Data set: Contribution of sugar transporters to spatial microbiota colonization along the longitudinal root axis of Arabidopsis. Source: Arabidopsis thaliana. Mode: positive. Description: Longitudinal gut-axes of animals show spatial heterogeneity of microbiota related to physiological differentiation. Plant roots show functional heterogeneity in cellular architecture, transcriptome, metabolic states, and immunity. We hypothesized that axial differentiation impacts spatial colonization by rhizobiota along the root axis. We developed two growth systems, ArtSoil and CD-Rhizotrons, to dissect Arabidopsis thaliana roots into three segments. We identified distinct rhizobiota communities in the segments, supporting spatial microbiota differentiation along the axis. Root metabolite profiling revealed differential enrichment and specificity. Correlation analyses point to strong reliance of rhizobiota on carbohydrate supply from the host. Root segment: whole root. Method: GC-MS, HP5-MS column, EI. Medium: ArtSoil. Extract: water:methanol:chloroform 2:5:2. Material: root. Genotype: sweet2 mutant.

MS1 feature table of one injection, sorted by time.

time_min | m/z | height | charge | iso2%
11.63 | 341.0 | 3.3e3 | - | -
11.63 | 219.1 | 4.7e3 | - | -
11.66 | 83.0 | 4.1e3 | - | -
11.66 | 215.1 | 2.1e3 | - | -
11.66 | 159.0 | 2.8e3 | - | -
11.68 | 243.0 | 3.0e3 | - | -
11.68 | 362.1 | 2.5e3 | - | -
11.69 | 244.1 | 4.1e3 | - | -
11.69 | 115.0 | 4.0e3 | - | -
11.69 | 232.0 | 2.2e3 | - | -
11.69 | 221.0 | 1.9e3 | - | -
11.69 | 245.0 | 2.0e3 | - | -
11.69 | 292.1 | 8.7e3 | 1 | 15
11.69 | 220.1 | 5.1e3 | - | -
11.69 | 205.1 | 4.2e3 | - | -
11.69 | 102.0 | 2.6e3 | - | -
11.71 | 204.0 | 4.2e3 | - | -
11.73 | 383.1 | 3.6e3 | 1 | -
11.73 | 83.0 | 2.6e3 | - | -
11.73 | 169.0 | 2.2e3 | - | -
11.73 | 201.0 | 2.2e3 | - | -
11.75 | 129.0 | 4.7e3 | - | -
11.75 | 247.1 | 2.7e3 | - | -
11.76 | 257.1 | 2.3e3 | - | -
11.76 | 89.0 | 1.9e3 | - | -
11.76 | 304.0 | 1.9e3 | 1 | -
11.76 | 155.0 | 1.8e3 | - | -
11.76 | 198.0 | 5.3e3 | - | -
11.76 | 156.0 | 3.6e3 | - | -
11.76 | 288.1 | 2.7e3 | 1 | -
11.76 | 229.0 | 1.9e3 | - | -
11.76 | 100.0 | 2.6e3 | - | -
11.78 | 243.0 | 3.3e3 | - | -
11.78 | 184.0 | 5.0e3 | - | -
11.78 | 110.0 | 4.6e3 | - | -
11.78 | 244.0 | 2.2e3 | - | -
11.79 | 130.0 | 9.8e3 | - | -
11.79 | 70.1 | 5.0e3 | - | -
11.79 | 224.0 | 3.6e3 | - | -
11.80 | 65.0 | 2.1e3 | - | -
11.80 | 91.1 | 9.4e3 | - | -
11.80 | 118.0 | 3.7e3 | - | -
11.80 | 132.0 | 7.9e3 | - | -
11.80 | 146.1 | 7.1e3 | - | -
11.80 | 102.0 | 4.0e3 | - | -
11.80 | 116.0 | 3.1e3 | - | -
11.80 | 144.0 | 2.3e3 | - | -
11.80 | 114.0 | 2.2e3 | - | -
11.80 | 106.0 | 2.1e3 | - | -
11.81 | 250.1 | 1.1e4 | 1 | 6
11.81 | 84.0 | 9.6e3 | - | -
11.81 | 105.1 | 8.0e3 | - | -
11.81 | 103.0 | 7.1e3 | - | -
11.81 | 134.0 | 6.2e3 | - | -
11.81 | 117.0 | 5.1e3 | - | -
11.81 | 104.0 | 3.8e3 | - | -
11.81 | 159.0 | 2.7e3 | - | -
11.82 | 153.0 | 2.8e3 | - | -
11.82 | 83.0 | 2.1e3 | - | -
11.88 | 85.1 | 5.5e3 | - | -
11.88 | 99.0 | 2.3e3 | - | -
11.88 | 71.1 | 7.2e3 | - | -
11.88 | 113.1 | 1.9e3 | - | -
11.93 | 128.0 | 1.8e3 | - | -
11.93 | 116.0 | 7.5e3 | - | -
11.93 | 143.0 | 2.2e3 | - | -
11.93 | 261.1 | 1.8e3 | - | -
11.93 | 117.0 | 1.3e4 | - | -
11.93 | 118.0 | 2.9e3 | - | -
11.93 | 141.0 | 1.8e3 | - | -
11.94 | 205.1 | 1.2e4 | 1 | -
11.94 | 234.1 | 7.5e3 | 1 | 12
11.94 | 191.0 | 3.4e3 | 1 | -
11.94 | 231.1 | 2.7e3 | - | -
11.94 | 306.1 | 1.4e4 | 1 | 16
11.95 | 218.1 | 2.7e3 | - | -
11.95 | 217.1 | 5.8e3 | - | -
11.97 | 155.0 | 2.3e3 | - | -
11.99 | 227.0 | 2.2e3 | - | -
11.99 | 211.0 | 8.9e3 | 1 | 11
12.00 | 283.0 | 3.1e3 | 1 | -
12.00 | 243.0 | 1.7e3 | - | -
12.01 | 241.0 | 2.3e3 | - | -
12.03 | 116.0 | 5.7e3 | - | -
12.03 | 158.1 | 5.3e3 | - | -
12.03 | 142.0 | 3.3e3 | - | -
12.03 | 257.0 | 2.9e3 | - | -
12.03 | 140.0 | 2.2e3 | - | -
12.03 | 230.1 | 4.0e3 | 1 | 23
12.04 | 135.0 | 2.0e3 | - | -
12.04 | 254.0 | 4.5e3 | - | -
12.04 | 328.1 | 3.2e3 | - | -
12.04 | 119.0 | 1.8e3 | - | -
12.04 | 327.1 | 6.9e3 | - | -
12.04 | 179.0 | 3.3e3 | - | -
12.04 | 66.9 | 1.8e3 | - | -
12.07 | 295.1 | 2.8e3 | - | -
12.07 | 310.1 | 2.4e3 | - | -
12.08 | 244.1 | 2.3e3 | - | -
12.09 | 217.1 | 7.3e3 | 1 | 22
12.13 | 170.0 | 2.3e3 | - | -
12.13 | 70.0 | 3.6e3 | - | -
12.13 | 143.1 | 2.1e3 | - | -
12.13 | 142.1 | 8.8e3 | - | -
12.18 | 203.0 | 3.4e3 | - | -
12.18 | 172.0 | 2.5e3 | - | -
12.18 | 102.0 | 2.2e3 | - | -
12.18 | 99.1 | 2.2e3 | - | -
12.18 | 83.0 | 2.0e3 | - | -
12.18 | 204.1 | 1.5e4 | 1 | 11
12.18 | 363.2 | 1.4e4 | 1 | 19
12.18 | 130.0 | 9.5e3 | - | -
12.18 | 245.1 | 7.4e3 | - | -
12.18 | 140.0 | 6.8e3 | - | -
12.18 | 320.1 | 6.0e3 | - | -
12.18 | 274.1 | 5.9e3 | - | -
12.18 | 219.1 | 5.9e3 | - | -
12.18 | 221.0 | 5.7e3 | 1 | -
12.18 | 132.0 | 5.2e3 | - | -
12.18 | 115.0 | 5.1e3 | - | -
12.18 | 117.0 | 5.0e3 | - | -
12.18 | 174.1 | 4.8e3 | - | -
12.18 | 114.0 | 4.8e3 | - | -
12.18 | 113.0 | 4.5e3 | - | -
12.18 | 101.0 | 4.4e3 | - | -
12.18 | 202.1 | 4.1e3 | - | -
12.18 | 159.0 | 3.4e3 | - | -
12.18 | 150.0 | 2.8e3 | - | -
12.18 | 216.1 | 2.8e3 | - | -
12.18 | 214.0 | 2.8e3 | - | -
12.18 | 220.1 | 2.6e3 | - | -
12.18 | 321.1 | 2.3e3 | - | -
12.18 | 61.0 | 2.3e3 | - | -
12.18 | 112.0 | 2.2e3 | - | -
12.18 | 190.0 | 2.1e3 | - | -
12.18 | 135.0 | 2.0e3 | - | -
12.18 | 275.1 | 2.0e3 | - | -
12.18 | 89.0 | 1.8e3 | - | -
12.18 | 133.0 | 1.4e4 | - | -
12.18 | 258.1 | 1.3e4 | 1 | 16
12.18 | 72.0 | 5.1e3 | - | -
12.18 | 244.1 | 2.6e3 | - | -
12.18 | 155.0 | 2.1e3 | - | -
12.18 | 154.0 | 1.8e3 | - | -
12.18 | 189.0 | 1.7e3 | - | -
12.19 | 116.0 | 2.6e3 | - | -
12.19 | 98.0 | 1.8e3 | - | -
12.19 | 217.1 | 6.9e3 | - | -
12.21 | 257.1 | 2.0e3 | - | -
12.22 | 267.1 | 6.8e3 | 1 | 12
12.22 | 223.1 | 5.9e3 | 1 | -
12.22 | 193.1 | 3.6e3 | 1 | -
12.22 | 282.1 | 2.2e3 | - | -
12.23 | 262.1 | 8.5e3 | 1 | 16
12.25 | 217.0 | 4.1e3 | - | -
12.25 | 129.0 | 3.9e3 | - | -
12.25 | 116.0 | 2.1e3 | - | -
12.28 | 218.1 | 1.4e4 | 1 | 12
12.28 | 192.1 | 8.8e3 | - | -
12.28 | 193.1 | 2.4e3 | - | -
12.30 | 231.1 | 3.7e3 | - | -
12.33 | 188.0 | 3.9e3 | - | -
12.33 | 216.1 | 1.9e3 | - | -
12.34 | 217.1 | 3.9e3 | - | -
12.35 | 333.1 | 2.5e3 | 1 | 25
12.35 | 174.1 | 1.3e4 | - | -
12.35 | 204.1 | 4.6e3 | - | -
12.35 | 175.1 | 3.1e3 | - | -
12.35 | 89.0 | 2.0e3 | - | -
12.35 | 86.0 | 1.8e3 | - | -
12.35 | 176.1 | 1.7e3 | - | -
12.36 | 197.0 | 2.3e3 | - | -
12.37 | 285.0 | 1.9e3 | - | -
12.37 | 84.0 | 1.8e3 | - | -
12.37 | 397.2 | 6.3e3 | 1 | 15
12.37 | 377.1 | 4.9e3 | 1 | 7
12.38 | 117.0 | 9.0e3 | - | -
12.39 | 257.1 | 9.7e3 | 1 | 12
12.39 | 129.0 | 4.3e3 | - | -
12.39 | 132.0 | 4.2e3 | - | -
12.39 | 145.0 | 2.0e3 | - | -
12.41 | 283.0 | 1.9e3 | 1 | -
12.41 | 211.0 | 2.3e3 | 1 | -
12.44 | 214.1 | 2.9e3 | - | -
12.45 | 356.1 | 2.2e3 | - | -
12.46 | 189.0 | 3.7e3 | - | -
12.46 | 403.2 | 2.8e3 | - | -
12.47 | 341.0 | 2.0e3 | - | -
12.47 | 326.1 | 4.8e3 | - | -
12.48 | 327.0 | 2.5e3 | - | -
12.48 | 271.0 | 5.1e3 | 1 | 13
12.48 | 169.0 | 1.7e3 | - | -
12.50 | 415.0 | 2.3e3 | - | -
12.50 | 221.1 | 8.1e3 | 1 | 16
12.50 | 356.1 | 7.5e3 | - | -
12.50 | 281.0 | 6.8e3 | 1 | 23
12.50 | 357.1 | 5.4e3 | 1 | 9
12.50 | 205.0 | 2.0e3 | - | -
12.50 | 245.1 | 1.1e4 | 1 | 13
12.50 | 401.0 | 5.3e3 | 1 | -
12.50 | 266.9 | 1.9e3 | - | -
12.51 | 231.1 | 4.2e3 | - | -
12.55 | 217.1 | 3.7e3 | - | -
12.61 | 188.0 | 4.0e3 | - | -
12.61 | 229.1 | 3.2e3 | - | -
12.63 | 307.1 | 4.6e3 | - | -
12.63 | 275.1 | 2.0e3 | 1 | -
12.64 | 217.1 | 1.1e4 | - | -
12.64 | 245.1 | 5.0e3 | - | -
12.66 | 72.1 | 3.9e3 | - | -
12.67 | 129.0 | 3.5e3 | - | -
12.67 | 101.0 | 3.1e3 | - | -
12.67 | 84.0 | 2.2e3 | - | -
12.67 | 171.0 | 1.9e3 | - | -
12.67 | 218.1 | 1.4e4 | - | -
12.67 | 100.0 | 1.1e4 | - | -
12.67 | 202.0 | 1.1e4 | - | -
12.67 | 159.0 | 7.6e3 | - | -
12.67 | 189.1 | 7.5e3 | - | -
12.67 | 115.0 | 5.8e3 | - | -
12.67 | 142.0 | 5.8e3 | - | -
12.67 | 190.0 | 5.5e3 | - | -
12.67 | 333.1 | 4.8e3 | 1 | -
12.67 | 215.1 | 4.6e3 | - | -
12.67 | 204.1 | 4.4e3 | - | -
12.67 | 118.0 | 4.2e3 | - | -
12.67 | 219.0 | 4.0e3 | - | -
12.67 | 114.0 | 3.9e3 | - | -
12.67 | 216.0 | 3.6e3 | - | -
12.67 | 203.0 | 3.4e3 | - | -
12.67 | 143.0 | 3.4e3 | - | -
12.67 | 102.0 | 3.2e3 | - | -
12.67 | 144.0 | 3.0e3 | - | -
12.67 | 335.1 | 1.9e3 | - | -
12.67 | 316.1 | 1.8e3 | - | -
12.67 | 86.0 | 1.8e3 | - | -
12.67 | 131.0 | 1.6e4 | - | -
12.67 | 74.1 | 1.1e4 | - | -
12.67 | 133.0 | 1.0e4 | - | -
12.67 | 258.1 | 8.4e3 | - | -
12.67 | 213.1 | 6.7e3 | - | -
12.67 | 130.0 | 6.5e3 | - | -
12.67 | 243.0 | 4.2e3 | - | -
12.67 | 348.1 | 4.1e3 | - | -
12.67 | 128.0 | 3.6e3 | - | -
12.67 | 172.1 | 3.2e3 | - | -
12.67 | 305.1 | 3.1e3 | - | -
12.67 | 259.1 | 2.9e3 | - | -
12.67 | 246.0 | 2.7e3 | - | -
12.67 | 191.0 | 2.4e3 | - | -
12.67 | 98.0 | 2.0e3 | - | -
12.67 | 214.0 | 2.0e3 | - | -
12.67 | 160.0 | 1.9e3 | - | -
12.67 | 244.0 | 1.9e3 | - | -
12.67 | 174.0 | 1.9e3 | - | -
12.67 | 168.9 | 1.8e3 | - | -
12.67 | 158.0 | 1.7e3 | - | -
12.68 | 408.2 | 2.3e3 | - | -
12.68 | 336.1 | 2.0e3 | - | -
12.68 | 103.0 | 1.0e4 | 1 | -
12.68 | 271.1 | 8.4e3 | 1 | 16
12.68 | 307.1 | 5.3e3 | - | -
12.68 | 221.0 | 2.3e3 | - | -
12.68 | 308.1 | 2.0e3 | - | -
12.74 | 197.1 | 3.5e3 | - | -
12.74 | 212.1 | 2.3e3 | - | -
12.75 | 174.1 | 3.7e3 | - | -
12.78 | 231.1 | 1.9e3 | - | -
12.78 | 155.0 | 2.8e3 | - | -
12.79 | 197.1 | 4.4e3 | 1 | -
12.79 | 212.1 | 3.0e3 | - | -
12.82 | 189.0 | 6.2e3 | 1 | -
12.82 | 233.1 | 2.2e3 | - | -
12.82 | 307.2 | 1.5e4 | 1 | 14
12.82 | 160.0 | 3.0e3 | - | -
12.83 | 205.1 | 4.2e3 | - | -
12.83 | 277.1 | 3.2e3 | - | -
12.83 | 191.0 | 2.7e3 | 1 | -
12.83 | 169.0 | 2.3e3 | - | -
12.83 | 187.0 | 2.1e3 | - | -
12.83 | 313.0 | 1.9e3 | - | -
12.83 | 239.0 | 1.7e3 | - | -
12.84 | 416.1 | 2.6e3 | - | -
12.84 | 204.0 | 5.2e3 | - | -
12.86 | 84.0 | 6.1e3 | - | -
12.86 | 172.1 | 1.7e3 | - | -
12.86 | 157.0 | 6.6e3 | - | -
12.86 | 116.0 | 5.3e3 | - | -
12.86 | 90.0 | 5.2e3 | - | -
12.86 | 229.1 | 4.4e3 | - | -
12.86 | 145.0 | 2.3e3 | - | -
12.86 | 139.0 | 2.2e3 | - | -
12.86 | 257.0 | 1.8e3 | - | -
12.86 | 83.1 | 6.5e3 | - | -
12.86 | 158.0 | 4.5e3 | - | -
12.86 | 275.1 | 2.6e3 | - | -
12.86 | 230.0 | 2.5e3 | - | -
12.86 | 140.0 | 2.1e3 | - | -
12.86 | 142.0 | 1.7e3 | - | -
12.87 | 243.1 | 3.8e3 | - | -
12.87 | 61.0 | 2.0e3 | - | -
12.87 | 220.0 | 1.7e3 | - | -
12.90 | 181.0 | 2.9e3 | - | -
12.90 | 224.0 | 2.6e3 | - | -
12.90 | 166.0 | 4.4e3 | - | -
12.90 | 255.0 | 2.0e3 | - | -
12.90 | 199.1 | 7.1e3 | - | -
12.90 | 128.0 | 3.5e3 | - | -
12.90 | 240.0 | 1.7e3 | - | -
12.91 | 221.1 | 8.2e3 | 1 | 10
12.91 | 165.0 | 3.5e3 | - | -
12.91 | 205.0 | 2.2e3 | - | -
12.91 | 171.0 | 1.8e3 | - | -
12.92 | 129.0 | 1.0e4 | - | -
12.92 | 306.1 | 3.9e3 | - | -
12.92 | 145.0 | 3.9e3 | - | -
12.92 | 288.1 | 3.7e3 | 1 | -
12.92 | 261.1 | 3.3e3 | - | -
12.92 | 105.0 | 2.6e3 | - | -
12.92 | 203.0 | 1.9e3 | - | -
12.92 | 307.1 | 1.9e3 | 1 | 17
12.92 | 219.1 | 1.9e3 | - | -
12.92 | 275.1 | 5.9e3 | 1 | -
12.95 | 200.1 | 2.6e3 | - | -
12.95 | 348.1 | 2.0e3 | - | -
12.95 | 66.9 | 1.9e3 | - | -
12.96 | 231.1 | 3.9e3 | - | -
12.96 | 82.0 | 3.0e3 | - | -
12.96 | 95.0 | 2.0e3 | - | -
12.96 | 137.1 | 4.0e3 | - | -
12.96 | 161.0 | 3.0e3 | - | -
12.96 | 180.1 | 2.9e3 | - | -
12.96 | 96.0 | 2.5e3 | - | -
12.96 | 138.1 | 2.3e3 | - | -
12.96 | 109.0 | 2.3e3 | - | -
12.96 | 102.0 | 2.0e3 | - | -
12.96 | 151.0 | 2.0e3 | - | -
12.96 | 125.1 | 1.8e3 | - | -
12.96 | 233.0 | 1.7e3 | - | -
12.97 | 160.1 | 1.2e4 | - | -
12.97 | 189.0 | 7.0e3 | - | -
12.97 | 321.1 | 5.6e3 | 1 | -
12.97 | 123.1 | 4.1e3 | - | -
12.97 | 179.1 | 3.2e3 | - | -
12.97 | 111.1 | 3.2e3 | - | -
12.97 | 81.0 | 2.5e3 | - | -
12.97 | 305.0 | 2.2e3 | - | -
12.97 | 230.1 | 2.2e3 | - | -
12.97 | 274.0 | 1.9e3 | - | -
12.97 | 143.0 | 1.7e3 | - | -
12.97 | 277.1 | 8.5e3 | - | -
12.97 | 84.1 | 6.5e3 | - | -
12.97 | 156.1 | 4.8e3 | - | -
12.97 | 83.0 | 3.9e3 | - | -
12.97 | 124.1 | 1.9e3 | - | -
12.97 | 190.0 | 1.9e3 | - | -
12.98 | 245.1 | 3.7e3 | - | -
12.98 | 232.1 | 1.8e3 | - | -
12.99 | 257.1 | 2.8e3 | - | -
12.99 | 345.1 | 8.3e3 | 1 | 17
12.99 | 255.1 | 7.5e3 | 1 | -
12.99 | 360.1 | 2.5e3 | 1 | -
13.00 | 307.1 | 3.2e3 | 1 | -
13.01 | 319.1 | 2.8e3 | - | -
13.02 | 165.0 | 2.2e3 | - | -
13.02 | 86.0 | 9.1e3 | - | -
13.02 | 84.1 | 7.0e3 | - | -
13.02 | 98.1 | 5.9e3 | - | -
13.02 | 224.0 | 4.6e3 | 1 | 14
13.02 | 70.1 | 4.4e3 | - | -
13.02 | 236.1 | 4.1e3 | 1 | 14
13.02 | 85.1 | 3.3e3 | - | -
13.02 | 112.0 | 2.7e3 | - | -
13.02 | 267.1 | 6.8e3 | 1 | 13
13.02 | 72.1 | 6.3e3 | - | -
13.02 | 139.0 | 5.4e3 | - | -
13.02 | 252.0 | 3.4e3 | 1 | 16
13.02 | 83.1 | 2.9e3 | - | -
13.02 | 82.0 | 1.8e3 | - | -
13.03 | 272.1 | 4.2e3 | - | -
13.03 | 145.0 | 2.0e3 | - | -
13.03 | 171.0 | 3.8e3 | - | -
13.03 | 273.1 | 1.9e3 | - | -
13.03 | 104.0 | 1.8e3 | - | -
13.03 | 177.0 | 1.7e3 | - | -
13.04 | 189.1 | 1.5e4 | 1 | -
13.04 | 103.0 | 1.1e4 | - | -
13.04 | 133.0 | 1.0e4 | - | -
13.04 | 143.0 | 6.4e3 | - | -
13.04 | 161.0 | 5.0e3 | 1 | 30
13.04 | 142.0 | 3.6e3 | - | -
13.04 | 116.0 | 3.4e3 | - | -
13.04 | 81.0 | 2.9e3 | - | -
13.04 | 245.1 | 2.5e3 | - | -
13.04 | 231.1 | 2.2e3 | - | -
13.04 | 332.1 | 2.0e3 | - | -
13.04 | 134.9 | 1.8e3 | - | -
13.04 | 119.0 | 1.7e3 | - | -
13.04 | 243.1 | 7.4e3 | 1 | -
13.04 | 117.0 | 6.7e3 | - | -
